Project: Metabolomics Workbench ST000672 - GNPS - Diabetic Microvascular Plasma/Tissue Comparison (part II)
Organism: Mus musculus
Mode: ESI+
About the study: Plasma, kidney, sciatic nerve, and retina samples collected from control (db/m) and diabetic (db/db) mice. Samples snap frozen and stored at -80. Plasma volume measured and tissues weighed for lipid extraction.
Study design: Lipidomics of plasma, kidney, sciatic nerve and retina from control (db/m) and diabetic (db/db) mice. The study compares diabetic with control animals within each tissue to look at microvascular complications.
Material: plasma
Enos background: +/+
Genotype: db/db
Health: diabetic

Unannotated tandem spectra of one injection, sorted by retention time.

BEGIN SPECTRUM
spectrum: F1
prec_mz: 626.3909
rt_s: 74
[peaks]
184.074 = 13; 503.185 = 4
550.326 = 4; 568.337 = 100
626.393 = 12
END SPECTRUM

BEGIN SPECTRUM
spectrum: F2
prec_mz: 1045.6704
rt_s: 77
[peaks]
184.073 = 3; 467.275 = 2
502.329 = 2; 520.338 = 65
526.348 = 8; 542.321 = 2
543.323 = 3; 544.337 = 13
568.336 = 4; 1045.668 = 100
END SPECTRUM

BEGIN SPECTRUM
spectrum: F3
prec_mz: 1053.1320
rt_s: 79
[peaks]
104.108 = 3; 184.077 = 4
483.244 = 9; 520.336 = 36
520.371 = 4; 521.325 = 4
521.340 = 9; 526.292 = 4
526.358 = 2; 527.296 = 10
527.318 = 2; 527.345 = 1
528.294 = 4; 542.323 = 24
543.321 = 7; 544.335 = 3
544.356 = 1; 545.326 = 3
545.341 = 2; 566.331 = 1
568.330 = 1; 591.327 = 1
998.500 = 1; 1039.620 = 1
1039.668 = 2; 1043.596 = 2
1045.680 = 5; 1053.134 = 100
END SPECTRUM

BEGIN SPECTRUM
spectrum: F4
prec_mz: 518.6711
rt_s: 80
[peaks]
59.063 = 3; 86.101 = 3
88.114 = 11; 100.114 = 9
143.152 = 10; 146.983 = 14
184.075 = 21; 185.074 = 2
239.239 = 9; 313.275 = 30
319.190 = 7; 337.281 = 7
343.213 = 4; 419.316 = 4
455.179 = 22; 455.203 = 5
456.187 = 3; 457.796 = 4
459.247 = 100; 473.192 = 4
473.216 = 3; 473.321 = 4
483.334 = 4; 487.765 = 3
488.259 = 3; 501.364 = 5
502.325 = 12; 509.790 = 4
END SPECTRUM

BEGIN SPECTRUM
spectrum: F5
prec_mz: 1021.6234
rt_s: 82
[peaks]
184.074 = 2; 496.342 = 3
502.335 = 5; 520.338 = 100
542.319 = 3; 543.326 = 4
544.338 = 11; 1021.621 = 74
END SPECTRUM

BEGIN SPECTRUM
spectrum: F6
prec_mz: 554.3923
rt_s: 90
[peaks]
184.073 = 24; 478.329 = 6
496.339 = 100; 554.391 = 12
END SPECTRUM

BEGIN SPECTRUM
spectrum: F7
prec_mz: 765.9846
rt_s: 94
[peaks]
459.248 = 34; 460.260 = 2
518.322 = 100; 519.323 = 12
765.991 = 11
END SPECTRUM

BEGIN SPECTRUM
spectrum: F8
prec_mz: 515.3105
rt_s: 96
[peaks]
86.096 = 1; 104.105 = 7
136.929 = 1; 162.944 = 3
163.015 = 1; 184.076 = 1
240.096 = 1; 260.922 = 1
286.936 = 1; 295.190 = 1
313.274 = 5; 316.949 = 2
346.957 = 1; 419.187 = 3
419.254 = 1; 431.191 = 4
432.196 = 1; 455.159 = 1
475.210 = 3; 478.250 = 2
478.281 = 1; 478.329 = 15
479.334 = 1; 485.780 = 3
496.342 = 1; 513.673 = 1
513.698 = 1; 515.310 = 100
END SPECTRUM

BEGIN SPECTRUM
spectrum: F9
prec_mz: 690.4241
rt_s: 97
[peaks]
104.109 = 10; 162.949 = 4
184.071 = 8; 203.008 = 9
206.052 = 3; 262.083 = 5
313.277 = 4; 398.206 = 3
400.304 = 3; 400.341 = 24
459.245 = 12; 478.246 = 3
478.260 = 3; 496.343 = 16
518.321 = 40; 519.344 = 2
526.304 = 100; 526.803 = 47
534.273 = 3; 534.294 = 2
577.159 = 20; 589.173 = 3
630.388 = 4; 633.191 = 10
636.227 = 2; 690.423 = 68
END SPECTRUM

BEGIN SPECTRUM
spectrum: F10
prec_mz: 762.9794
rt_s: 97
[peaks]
104.107 = 4; 184.071 = 1
313.273 = 1; 419.178 = 1
431.187 = 1; 478.267 = 1
478.334 = 4; 485.782 = 1
496.346 = 2; 510.362 = 1
515.312 = 7; 515.818 = 2
534.302 = 1; 658.277 = 1
760.548 = 1; 761.042 = 2
762.978 = 100
END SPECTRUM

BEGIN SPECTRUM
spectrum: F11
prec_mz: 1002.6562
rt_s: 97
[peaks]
104.106 = 1; 184.073 = 1
459.253 = 1; 478.316 = 1
496.340 = 11; 497.348 = 1
518.321 = 5; 654.301 = 1
755.007 = 1; 762.981 = 1
910.530 = 1; 991.670 = 29
992.670 = 3; 999.455 = 2
1002.654 = 100
END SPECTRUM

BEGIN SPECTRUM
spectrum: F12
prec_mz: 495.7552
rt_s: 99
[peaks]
86.097 = 4; 104.107 = 21
124.999 = 7; 166.061 = 2
184.073 = 100; 258.110 = 3
313.275 = 7; 419.255 = 3
478.328 = 48
END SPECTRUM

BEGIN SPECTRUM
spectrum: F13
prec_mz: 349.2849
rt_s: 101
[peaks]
59.063 = 34; 207.147 = 1
254.902 = 2; 286.897 = 1
296.917 = 1; 306.130 = 1
306.149 = 1; 308.152 = 16
314.927 = 2; 331.949 = 1
349.285 = 100
END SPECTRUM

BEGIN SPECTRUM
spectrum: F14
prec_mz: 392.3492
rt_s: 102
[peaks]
60.083 = 3; 100.113 = 3
101.109 = 3; 102.128 = 100
149.023 = 33; 150.026 = 16
167.034 = 3; 168.039 = 2
268.976 = 2; 271.939 = 9
312.982 = 3; 326.964 = 5
334.169 = 3; 392.352 = 86
END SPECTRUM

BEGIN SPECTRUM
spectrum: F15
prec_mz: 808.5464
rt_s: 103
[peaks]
459.247 = 16; 518.321 = 100
528.361 = 3; 544.338 = 3
END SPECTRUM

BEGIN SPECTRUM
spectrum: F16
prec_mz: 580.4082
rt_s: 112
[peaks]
124.999 = 2; 184.074 = 35
439.300 = 10; 440.243 = 4
504.347 = 7; 522.356 = 100
END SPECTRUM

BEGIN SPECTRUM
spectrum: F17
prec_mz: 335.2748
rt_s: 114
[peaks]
99.062 = 3; 149.025 = 5
208.223 = 1; 252.169 = 2
256.966 = 1; 261.241 = 4
261.261 = 1; 275.158 = 1
317.244 = 2; 335.278 = 100
END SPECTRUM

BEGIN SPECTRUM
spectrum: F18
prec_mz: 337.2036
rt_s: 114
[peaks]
84.085 = 3; 112.991 = 2
122.972 = 3; 124.992 = 2
128.981 = 2; 136.986 = 4
139.005 = 3; 148.998 = 3
152.105 = 2; 156.982 = 8
167.035 = 3; 170.995 = 21
179.034 = 4; 185.006 = 11
195.065 = 4; 211.030 = 3
216.948 = 5; 225.040 = 6
239.052 = 6; 254.181 = 6
267.088 = 3; 279.090 = 22
302.286 = 5; 319.195 = 100
320.294 = 19; 335.154 = 5
END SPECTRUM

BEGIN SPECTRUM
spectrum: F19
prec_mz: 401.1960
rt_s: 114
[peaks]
85.028 = 2; 271.156 = 1
296.950 = 3; 341.083 = 2
341.103 = 11; 342.280 = 2
343.190 = 2; 383.334 = 6
384.278 = 4; 401.198 = 100
END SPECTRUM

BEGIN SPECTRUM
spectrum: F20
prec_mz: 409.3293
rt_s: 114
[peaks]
71.089 = 4; 85.103 = 3
137.134 = 4; 149.023 = 6
150.023 = 6; 151.078 = 13
153.102 = 4; 163.078 = 6
165.090 = 13; 173.102 = 3
177.086 = 10; 179.111 = 4
181.085 = 4; 201.170 = 5
219.143 = 5; 233.151 = 6
237.140 = 4; 307.225 = 11
308.196 = 6; 320.192 = 3
335.242 = 6; 335.261 = 4
349.074 = 3; 365.196 = 5
373.294 = 5; 373.325 = 3
392.295 = 5; 409.331 = 100
END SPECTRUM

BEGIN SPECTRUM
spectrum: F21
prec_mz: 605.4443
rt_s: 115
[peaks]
319.195 = 4; 319.209 = 5
325.210 = 100; 433.749 = 2
464.352 = 6; 501.202 = 4
508.429 = 4; 545.223 = 14
545.340 = 7
END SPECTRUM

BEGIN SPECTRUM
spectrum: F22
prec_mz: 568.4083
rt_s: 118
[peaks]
104.108 = 3; 184.073 = 13
492.344 = 7; 510.355 = 100
568.407 = 13
END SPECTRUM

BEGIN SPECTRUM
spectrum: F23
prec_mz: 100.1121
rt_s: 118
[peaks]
53.042 = 2; 55.058 = 100
83.087 = 79; 100.114 = 83
END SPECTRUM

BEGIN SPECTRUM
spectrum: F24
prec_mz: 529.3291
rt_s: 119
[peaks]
83.086 = 1; 104.108 = 12
136.933 = 1; 162.945 = 3
163.010 = 1; 184.068 = 2
240.103 = 2; 242.916 = 1
290.934 = 1; 316.953 = 2
327.289 = 7; 346.013 = 2
346.971 = 2; 433.184 = 1
433.220 = 1; 445.202 = 3
445.215 = 2; 485.192 = 1
489.230 = 2; 492.276 = 3
492.289 = 3; 492.345 = 22
493.359 = 1; 499.792 = 8
500.283 = 1; 527.642 = 1
529.328 = 100
END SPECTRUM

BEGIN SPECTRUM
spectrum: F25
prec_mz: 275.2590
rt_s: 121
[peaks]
67.060 = 18; 96.088 = 19
98.990 = 13; 113.951 = 100
119.093 = 10; 131.960 = 35
135.113 = 20; 137.093 = 21
145.096 = 5; 150.097 = 21
153.125 = 5; 154.975 = 90
155.016 = 16; 157.022 = 25
162.940 = 17; 174.010 = 12
184.069 = 24; 215.036 = 19
234.056 = 7; 256.966 = 67
257.118 = 7; 257.230 = 70
257.247 = 21; 275.261 = 33
END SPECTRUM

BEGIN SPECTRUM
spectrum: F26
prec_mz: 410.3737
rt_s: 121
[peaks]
59.064 = 27; 88.112 = 7
100.117 = 1; 132.140 = 4
309.146 = 2; 309.206 = 3
311.254 = 10; 336.264 = 8
352.323 = 7; 357.314 = 4
368.195 = 10; 375.262 = 9
375.317 = 1; 393.274 = 5
393.340 = 10; 410.373 = 100
END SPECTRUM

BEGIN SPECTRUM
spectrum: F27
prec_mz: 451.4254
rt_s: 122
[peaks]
59.061 = 4; 100.113 = 35
293.245 = 10; 327.969 = 16
335.298 = 22; 352.318 = 100
409.327 = 6; 415.317 = 6
433.335 = 46; 434.297 = 6
451.428 = 90
END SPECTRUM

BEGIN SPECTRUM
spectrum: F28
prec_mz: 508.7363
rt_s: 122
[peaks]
88.110 = 23; 104.113 = 82
426.256 = 100
END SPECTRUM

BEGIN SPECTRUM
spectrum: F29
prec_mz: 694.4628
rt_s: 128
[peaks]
184.073 = 17; 303.213 = 1
304.217 = 1; 377.201 = 1
377.276 = 1; 437.277 = 1
438.283 = 1; 511.341 = 2
573.426 = 2; 574.286 = 1
574.416 = 9; 579.537 = 6
592.429 = 1; 633.424 = 1
633.446 = 1; 634.429 = 10
634.490 = 5; 635.320 = 1
635.343 = 2; 636.437 = 1
652.445 = 1; 694.461 = 100
END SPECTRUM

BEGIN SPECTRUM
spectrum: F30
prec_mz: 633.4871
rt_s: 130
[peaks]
279.217 = 2; 303.218 = 13
371.265 = 9; 377.197 = 4
377.260 = 3; 573.417 = 100
591.425 = 3; 633.492 = 99
END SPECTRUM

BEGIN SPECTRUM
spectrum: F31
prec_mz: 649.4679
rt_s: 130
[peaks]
319.194 = 64; 393.231 = 23
589.398 = 2; 649.471 = 100
END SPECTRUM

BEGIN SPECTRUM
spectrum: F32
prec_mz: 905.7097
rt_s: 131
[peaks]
319.194 = 17; 393.232 = 14
649.397 = 6; 649.471 = 100
845.616 = 68; 905.706 = 13
END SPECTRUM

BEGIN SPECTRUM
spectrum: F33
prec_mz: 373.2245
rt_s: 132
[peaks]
67.056 = 7; 81.072 = 9
95.087 = 7; 109.102 = 4
121.101 = 4; 122.105 = 4
123.117 = 5; 133.102 = 4
134.105 = 4; 135.116 = 4
147.116 = 4; 149.133 = 4
150.136 = 4; 161.134 = 4
162.134 = 6; 163.148 = 4
164.151 = 5; 166.169 = 4
176.152 = 4; 245.226 = 9
246.229 = 54; 263.237 = 18
264.240 = 90; 295.191 = 5
337.277 = 6; 338.278 = 100
355.286 = 4; 356.287 = 69
END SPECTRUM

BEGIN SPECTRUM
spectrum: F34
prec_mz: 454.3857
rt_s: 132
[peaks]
83.082 = 3; 100.112 = 26
295.197 = 19; 319.192 = 29
320.198 = 100; 353.236 = 3
393.238 = 2; 394.236 = 36
413.269 = 15; 419.363 = 9
437.343 = 9; 454.388 = 16
END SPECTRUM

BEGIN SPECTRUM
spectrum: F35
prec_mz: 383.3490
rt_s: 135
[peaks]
59.064 = 61; 69.071 = 28
81.073 = 10; 97.099 = 17
102.094 = 17; 102.129 = 34
104.991 = 17; 109.099 = 18
111.082 = 13; 119.088 = 28
125.128 = 21; 131.095 = 20
135.121 = 40; 147.116 = 16
157.104 = 40; 181.095 = 17
202.972 = 18; 213.164 = 25
247.242 = 40; 253.125 = 17
295.174 = 22; 295.196 = 100
301.199 = 41; 301.213 = 47
301.234 = 15; 323.227 = 38
325.286 = 15; 365.356 = 33
END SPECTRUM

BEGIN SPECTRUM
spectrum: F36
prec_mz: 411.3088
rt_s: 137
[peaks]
59.068 = 2; 88.117 = 1
308.156 = 2; 308.168 = 1
310.167 = 36; 328.179 = 1
337.280 = 13; 351.197 = 11
351.229 = 5; 370.221 = 2
394.236 = 2; 411.310 = 100
END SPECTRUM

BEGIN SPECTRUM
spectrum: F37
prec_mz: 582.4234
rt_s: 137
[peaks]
184.072 = 14; 506.358 = 6
524.372 = 100; 582.425 = 12
END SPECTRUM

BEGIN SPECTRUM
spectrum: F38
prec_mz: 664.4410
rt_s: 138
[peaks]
86.097 = 3; 184.071 = 100
321.210 = 36; 322.219 = 37
334.170 = 69; 390.184 = 14
408.192 = 20; 408.221 = 25
524.373 = 29; 546.341 = 13
547.357 = 6; 604.454 = 27
606.396 = 3; 646.411 = 21
646.445 = 18
END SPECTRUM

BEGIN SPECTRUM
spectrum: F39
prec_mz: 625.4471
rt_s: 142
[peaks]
104.108 = 3; 184.073 = 5
506.357 = 3; 524.371 = 47
525.375 = 8; 526.363 = 2
526.384 = 2; 563.321 = 2
625.445 = 100
END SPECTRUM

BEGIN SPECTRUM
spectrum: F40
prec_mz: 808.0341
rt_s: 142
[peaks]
487.278 = 26; 488.281 = 2
546.350 = 100; 547.359 = 10
808.031 = 20
END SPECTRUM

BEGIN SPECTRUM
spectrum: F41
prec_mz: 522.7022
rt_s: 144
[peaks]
88.117 = 6; 104.109 = 22
125.007 = 14; 166.061 = 16
184.074 = 77; 341.297 = 17
459.220 = 100; 460.204 = 33
477.229 = 13; 478.233 = 7
487.365 = 27; 491.799 = 41
492.300 = 14; 500.798 = 14
501.285 = 14; 504.348 = 55
506.335 = 14; 506.359 = 21
END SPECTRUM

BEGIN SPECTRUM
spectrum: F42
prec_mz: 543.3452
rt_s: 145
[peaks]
86.098 = 1; 104.107 = 9
136.930 = 1; 162.945 = 2
181.025 = 1; 184.073 = 1
240.098 = 1; 260.922 = 1
316.951 = 2; 323.228 = 1
341.303 = 4; 343.659 = 1
346.012 = 1; 447.213 = 1
447.231 = 1; 447.286 = 1
459.214 = 6; 477.227 = 1
503.244 = 2; 506.289 = 3
506.359 = 16; 507.365 = 2
513.804 = 5; 513.830 = 1
514.309 = 1; 541.612 = 1
541.627 = 1; 543.343 = 100
END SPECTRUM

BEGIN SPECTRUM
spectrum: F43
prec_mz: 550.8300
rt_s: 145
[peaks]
104.107 = 9; 177.922 = 2
184.073 = 7; 311.022 = 2
331.922 = 2; 334.974 = 2
341.303 = 4; 444.180 = 3
447.293 = 3; 462.193 = 7
474.195 = 2; 487.260 = 2
487.285 = 3; 491.279 = 2
506.361 = 63; 507.358 = 9
518.220 = 2; 521.265 = 22
541.827 = 5; 549.088 = 4
550.828 = 100
END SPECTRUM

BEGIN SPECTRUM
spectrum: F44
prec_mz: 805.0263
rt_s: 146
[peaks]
104.107 = 4; 459.209 = 1
506.361 = 3; 513.812 = 1
524.372 = 2; 525.371 = 1
538.380 = 1; 543.345 = 8
543.843 = 2; 562.322 = 1
583.212 = 1; 642.273 = 1
802.436 = 1; 802.462 = 1
805.023 = 100
END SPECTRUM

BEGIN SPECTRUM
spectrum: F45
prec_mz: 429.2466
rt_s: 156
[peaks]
85.029 = 2; 88.112 = 3
295.194 = 100; 309.209 = 26
313.200 = 2; 369.037 = 2
369.230 = 20; 369.275 = 3
370.298 = 3; 429.250 = 96
END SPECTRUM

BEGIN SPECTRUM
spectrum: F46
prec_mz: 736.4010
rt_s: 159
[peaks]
83.087 = 1; 100.114 = 8
379.281 = 13; 380.285 = 12
676.206 = 1; 736.405 = 100
END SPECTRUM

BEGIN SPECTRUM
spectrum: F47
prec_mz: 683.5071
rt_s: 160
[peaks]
88.112 = 4; 88.126 = 1
184.075 = 1; 325.204 = 1
327.221 = 1; 327.239 = 1
353.266 = 12; 376.258 = 3
413.226 = 1; 428.303 = 1
581.251 = 1; 582.249 = 2
596.402 = 2; 620.286 = 1
623.347 = 1; 638.294 = 3
638.315 = 1; 647.285 = 2
648.424 = 2; 681.331 = 1
683.513 = 100
END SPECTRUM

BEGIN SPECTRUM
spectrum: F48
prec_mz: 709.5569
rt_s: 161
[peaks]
353.267 = 87; 379.282 = 100
709.557 = 23
END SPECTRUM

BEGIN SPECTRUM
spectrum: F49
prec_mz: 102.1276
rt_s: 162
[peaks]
53.004 = 1; 58.067 = 1
59.900 = 1; 60.047 = 37
60.084 = 34; 102.129 = 100
END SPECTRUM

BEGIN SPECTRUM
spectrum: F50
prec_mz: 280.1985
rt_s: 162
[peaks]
54.987 = 5; 89.118 = 9
98.976 = 100; 99.979 = 29
109.039 = 9; 127.087 = 5
149.026 = 69; 150.027 = 59
158.996 = 47; 159.032 = 42
159.042 = 5; 159.996 = 43
160.037 = 52; 174.047 = 6
179.122 = 6; 193.138 = 6
196.100 = 21; 201.051 = 61
202.049 = 63; 205.082 = 12
206.087 = 14; 220.065 = 13
220.095 = 59; 221.075 = 6
238.142 = 3; 238.162 = 20
238.188 = 3; 245.133 = 14
END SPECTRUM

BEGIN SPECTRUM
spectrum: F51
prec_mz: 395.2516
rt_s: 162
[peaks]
84.961 = 2; 100.121 = 3
105.076 = 3; 194.090 = 4
195.124 = 4; 321.208 = 100
321.239 = 6; 336.132 = 2
337.316 = 2; 350.346 = 5
353.946 = 5; 360.188 = 4
395.254 = 46
END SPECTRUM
